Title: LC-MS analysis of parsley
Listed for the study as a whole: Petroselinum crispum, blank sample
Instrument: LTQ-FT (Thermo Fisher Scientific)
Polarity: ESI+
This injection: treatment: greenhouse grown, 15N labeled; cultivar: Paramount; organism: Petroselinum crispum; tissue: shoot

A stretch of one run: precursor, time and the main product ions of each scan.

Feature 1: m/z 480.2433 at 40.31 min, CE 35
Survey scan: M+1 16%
strong (>30%): 462.303 463.346
medium (5-30%): 257.717 258.776 294.953 367.158 419.503 437.261 461.481 471.302
weak (<5%): 179.035 283.245 366.305 444.232

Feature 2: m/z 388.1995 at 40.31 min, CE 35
strong (>30%): 165.949 208.022 282.793 310.882 343.775 346.420 352.716 360.063 361.130 369.220 370.311
medium (5-30%): 335.298 347.337 374.443

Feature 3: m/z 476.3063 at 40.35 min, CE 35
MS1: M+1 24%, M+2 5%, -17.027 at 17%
strong (>30%): 460.231
medium (5-30%): 459.354

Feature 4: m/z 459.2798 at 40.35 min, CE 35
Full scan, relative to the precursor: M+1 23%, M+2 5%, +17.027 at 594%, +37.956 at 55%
strong (>30%): 133.019 177.135 221.120 265.241 309.110 353.157 371.226 415.269 441.267
medium (5-30%): 175.043 239.110 283.279 327.298 397.135

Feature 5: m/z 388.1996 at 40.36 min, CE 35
strong (>30%): 358.026 360.680 369.710 371.358 374.458 379.873
medium (5-30%): 148.830 208.189 208.945 282.174 327.254 342.157 344.173 357.144

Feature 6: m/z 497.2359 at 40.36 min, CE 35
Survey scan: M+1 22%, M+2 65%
strong (>30%): 315.082 333.165 451.303 479.202
medium (5-30%): 164.977 168.936 182.958 297.081 299.027 317.360 335.302 435.397 453.364 461.127

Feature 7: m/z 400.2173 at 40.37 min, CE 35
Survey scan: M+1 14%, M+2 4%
strong (>30%): 340.290 371.410 382.206 391.210
medium (5-30%): 212.247 255.079 309.253 312.247 314.075 352.835 354.368 355.326 360.768 381.343

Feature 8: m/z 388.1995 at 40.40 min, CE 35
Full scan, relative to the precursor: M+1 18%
strong (>30%): 150.174 151.079 278.276 285.214 327.343 357.302 370.346 371.273 374.148
medium (5-30%): 167.010 190.221 237.984 297.688 346.336

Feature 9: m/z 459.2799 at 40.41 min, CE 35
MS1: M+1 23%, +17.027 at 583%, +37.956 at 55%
strong (>30%): 133.034 177.058 220.979 265.108 309.183 371.287 415.244
medium (5-30%): 175.063 219.088 239.087 327.267 353.104 397.099 441.194

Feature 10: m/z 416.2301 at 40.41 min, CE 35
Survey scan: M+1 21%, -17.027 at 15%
strong (>30%): 335.123
medium (5-30%): 216.032 352.862 397.327 398.320 399.294
weak (<5%): 356.106 380.984

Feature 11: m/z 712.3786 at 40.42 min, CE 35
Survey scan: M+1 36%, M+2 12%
strong (>30%): 497.064
medium (5-30%): 235.039 323.015 455.092 496.446 658.977
weak (<5%): 279.006

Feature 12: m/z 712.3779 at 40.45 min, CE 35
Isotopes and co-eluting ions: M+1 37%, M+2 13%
strong (>30%): 497.044
medium (5-30%): 234.992 455.015 658.909
weak (<5%): 279.085 323.100 658.291

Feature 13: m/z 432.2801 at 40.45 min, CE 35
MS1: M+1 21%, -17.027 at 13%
strong (>30%): 415.153
medium (5-30%): 341.253

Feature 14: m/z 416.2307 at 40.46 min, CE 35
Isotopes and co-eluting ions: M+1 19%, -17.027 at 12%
strong (>30%): 334.979 352.740
medium (5-30%): 399.279

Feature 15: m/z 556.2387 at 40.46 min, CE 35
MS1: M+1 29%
strong (>30%): 341.005 359.123 502.839 537.232 538.213
medium (5-30%): 163.077 174.993 193.126 311.102 323.137 376.210 393.311 519.313 520.457

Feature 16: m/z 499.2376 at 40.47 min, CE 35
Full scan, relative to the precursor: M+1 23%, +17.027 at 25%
strong (>30%): 481.173
medium (5-30%): 160.963 183.056 335.138 337.306 338.834 419.265 456.333 463.226
weak (<5%): 301.080 319.290 437.377 482.421 490.212

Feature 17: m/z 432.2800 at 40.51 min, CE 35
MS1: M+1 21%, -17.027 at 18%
strong (>30%): 415.179
weak (<5%): 341.223

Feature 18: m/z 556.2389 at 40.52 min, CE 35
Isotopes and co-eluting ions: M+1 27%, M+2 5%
strong (>30%): 341.182 358.926 502.996
medium (5-30%): 175.034 192.997 291.051 311.236 323.088 327.276 393.288 502.315 520.932 537.383 538.204

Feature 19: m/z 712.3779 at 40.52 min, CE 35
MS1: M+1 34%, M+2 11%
strong (>30%): 497.232
medium (5-30%): 235.033 278.878 322.953 454.980 496.561 658.979

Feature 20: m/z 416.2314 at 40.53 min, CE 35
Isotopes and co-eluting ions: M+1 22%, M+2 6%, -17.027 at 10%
strong (>30%): 334.976 398.096
medium (5-30%): 202.175 215.063 352.955 371.294 372.118 397.327 399.264
weak (<5%): 133.056 146.983 189.001 255.182 370.346

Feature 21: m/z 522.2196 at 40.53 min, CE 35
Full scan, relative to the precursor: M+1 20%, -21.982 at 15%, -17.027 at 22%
strong (>30%): 181.049 324.975 333.073
medium (5-30%): 162.909 297.075 342.886 346.194 350.964 359.135 360.019 407.138 408.356 504.278 513.375

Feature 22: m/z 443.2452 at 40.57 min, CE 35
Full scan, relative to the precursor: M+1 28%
strong (>30%): 205.045 297.181 425.297
medium (5-30%): 147.029 221.178 279.164
weak (<5%): 277.223

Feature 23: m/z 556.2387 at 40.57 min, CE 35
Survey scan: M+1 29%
strong (>30%): 341.100 358.919 502.810
medium (5-30%): 160.968 187.022 279.142 291.035 311.118 323.189 327.169 375.241 376.045 520.619 537.272

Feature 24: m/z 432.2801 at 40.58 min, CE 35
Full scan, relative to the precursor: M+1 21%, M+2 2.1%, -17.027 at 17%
strong (>30%): 415.160
medium (5-30%): 341.205

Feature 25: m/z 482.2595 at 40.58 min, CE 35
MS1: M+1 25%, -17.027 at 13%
strong (>30%): 171.014 424.290 464.160
medium (5-30%): 152.989 267.327 302.229 331.688 332.709 373.057 392.335 425.302 446.006 446.863 465.088

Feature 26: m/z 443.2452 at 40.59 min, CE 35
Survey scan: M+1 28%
strong (>30%): 205.039 206.111 297.185 298.254 426.291
medium (5-30%): 146.983 148.054 221.108 425.284
weak (<5%): 222.101 279.228 280.270

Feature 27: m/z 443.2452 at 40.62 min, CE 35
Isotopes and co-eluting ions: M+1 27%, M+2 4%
strong (>30%): 204.993 297.167 425.310
medium (5-30%): 147.035 221.171 279.195

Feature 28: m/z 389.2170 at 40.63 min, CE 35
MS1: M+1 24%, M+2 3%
strong (>30%): 357.072 371.111
medium (5-30%): 121.131 209.027 226.967 285.193 317.081 327.396 328.694 343.313 353.184 359.027 362.438
weak (<5%): 372.170

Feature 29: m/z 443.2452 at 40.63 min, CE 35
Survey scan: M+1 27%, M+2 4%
strong (>30%): 205.091 206.132 297.188
medium (5-30%): 147.008 221.092 279.228 298.219 425.404 426.323
weak (<5%): 148.057

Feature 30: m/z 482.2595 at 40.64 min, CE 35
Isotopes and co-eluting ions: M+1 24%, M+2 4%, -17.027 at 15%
strong (>30%): 171.001 464.045
medium (5-30%): 152.874 285.115 307.021 320.044 332.858 343.017 360.272 410.210 424.396 425.373 446.326 464.662
